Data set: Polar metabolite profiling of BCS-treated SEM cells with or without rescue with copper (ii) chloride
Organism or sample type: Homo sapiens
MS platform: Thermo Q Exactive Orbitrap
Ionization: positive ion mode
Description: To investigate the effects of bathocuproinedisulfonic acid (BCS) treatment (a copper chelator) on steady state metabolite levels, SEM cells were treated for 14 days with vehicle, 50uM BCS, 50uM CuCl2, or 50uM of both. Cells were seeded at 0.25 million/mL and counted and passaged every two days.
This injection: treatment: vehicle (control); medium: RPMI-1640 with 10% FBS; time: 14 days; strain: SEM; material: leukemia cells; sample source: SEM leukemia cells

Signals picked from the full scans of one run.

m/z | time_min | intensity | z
177.025 | 9.37 | 5.6e5 | -
347.071 | 9.37 | 3.6e5 | -
191.066 | 9.37 | 3.2e5 | -
473.118 | 9.37 | 1.7e5 | -
367.092 | 9.37 | 1.4e5 | -
211.038 | 9.37 | 1.4e5 | -
157.061 | 9.37 | 1.0e5 | -
412.388 | 9.37 | 8.7e4 | -
339.102 | 9.37 | 8.3e4 | -
104.103 | 9.37 | 6.9e4 | -
167.081 | 9.37 | 6.7e4 | -
233.077 | 9.39 | 4.1e5 | -
199.071 | 9.39 | 1.7e5 | -
361.171 | 9.39 | 1.7e5 | -
262.103 | 9.39 | 8.6e4 | -
192.087 | 9.39 | 6.5e4 | -
212.053 | 9.42 | 4.4e5 | -
172.060 | 9.42 | 2.6e5 | -
146.045 | 9.42 | 2.0e5 | -
263.074 | 9.42 | 1.4e5 | -
204.044 | 9.42 | 9.8e4 | -
321.078 | 9.42 | 7.9e4 | -
247.045 | 9.42 | 7.6e4 | -
419.187 | 9.42 | 7.0e4 | -
319.063 | 9.42 | 6.4e4 | -
201.040 | 9.42 | 6.4e4 | -
276.155 | 9.42 | 6.1e4 | -
164.055 | 9.44 | 7.5e5 | -
86.060 | 9.44 | 7.1e5 | -
87.044 | 9.44 | 5.9e5 | -
304.113 | 9.44 | 8.3e4 | -
204.087 | 9.44 | 7.2e4 | -
323.144 | 9.44 | 6.0e4 | -
245.077 | 9.47 | 4.5e5 | -
101.060 | 9.47 | 3.5e5 | -
257.077 | 9.47 | 1.4e5 | -
166.071 | 9.47 | 1.0e5 | -
203.066 | 9.47 | 9.2e4 | -
255.059 | 9.47 | 9.2e4 | -
211.071 | 9.47 | 7.8e4 | -
145.133 | 9.47 | 7.1e4 | -
371.040 | 9.49 | 2.0e5 | -
250.051 | 9.49 | 1.8e5 | -
186.124 | 9.49 | 1.2e5 | -
138.055 | 9.49 | 1.1e5 | -
227.148 | 9.49 | 9.8e4 | -
217.082 | 9.49 | 9.6e4 | -
111.055 | 9.49 | 9.0e4 | -
75.055 | 9.49 | 6.1e4 | -
537.041 | 9.52 | 5.7e5 | 1
267.097 | 9.52 | 5.7e5 | 1
234.077 | 9.52 | 5.1e5 | -
148.050 | 9.52 | 4.8e5 | -
227.114 | 9.52 | 4.6e5 | -
274.103 | 9.52 | 3.4e5 | -
666.129 | 9.52 | 2.8e5 | -
100.076 | 9.52 | 2.2e5 | -
120.044 | 9.52 | 2.2e5 | -
244.165 | 9.52 | 2.1e5 | -
339.063 | 9.52 | 1.9e5 | -
294.082 | 9.52 | 1.6e5 | -
214.180 | 9.52 | 1.2e5 | -
377.048 | 9.52 | 1.1e5 | -
540.045 | 9.52 | 9.1e4 | -
289.053 | 9.52 | 8.4e4 | -
192.024 | 9.54 | 7.0e5 | -
226.038 | 9.54 | 5.1e5 | -
495.074 | 9.54 | 2.0e5 | -
129.139 | 9.54 | 1.9e5 | -
210.097 | 9.54 | 1.8e5 | -
152.032 | 9.54 | 1.8e5 | -
186.016 | 9.54 | 1.7e5 | -
370.002 | 9.54 | 1.6e5 | -
434.333 | 9.54 | 1.4e5 | -
180.087 | 9.54 | 1.3e5 | -
251.000 | 9.54 | 1.2e5 | -
87.104 | 9.54 | 9.8e4 | -
165.087 | 9.54 | 8.7e4 | -
85.028 | 9.56 | 4.6e5 | -
295.112 | 9.56 | 4.5e5 | -
153.071 | 9.56 | 4.0e5 | -
351.032 | 9.56 | 3.7e5 | -
89.055 | 9.56 | 3.5e5 | -
79.043 | 9.56 | 2.7e5 | -
232.092 | 9.56 | 2.2e5 | -
148.939 | 9.56 | 2.1e5 | -
150.076 | 9.56 | 2.0e5 | -
359.147 | 9.56 | 2.0e5 | -
80.049 | 9.56 | 1.9e5 | -
333.176 | 9.56 | 1.7e5 | -
232.081 | 9.56 | 1.5e5 | -
309.226 | 9.56 | 1.4e5 | -
353.027 | 9.56 | 1.4e5 | -
153.091 | 9.56 | 1.4e5 | -
386.161 | 9.56 | 1.1e5 | -
121.028 | 9.56 | 1.1e5 | -
681.476 | 9.56 | 1.1e5 | -
89.071 | 9.56 | 8.0e4 | -
131.047 | 9.59 | 4.8e5 | -
170.096 | 9.59 | 3.7e5 | -
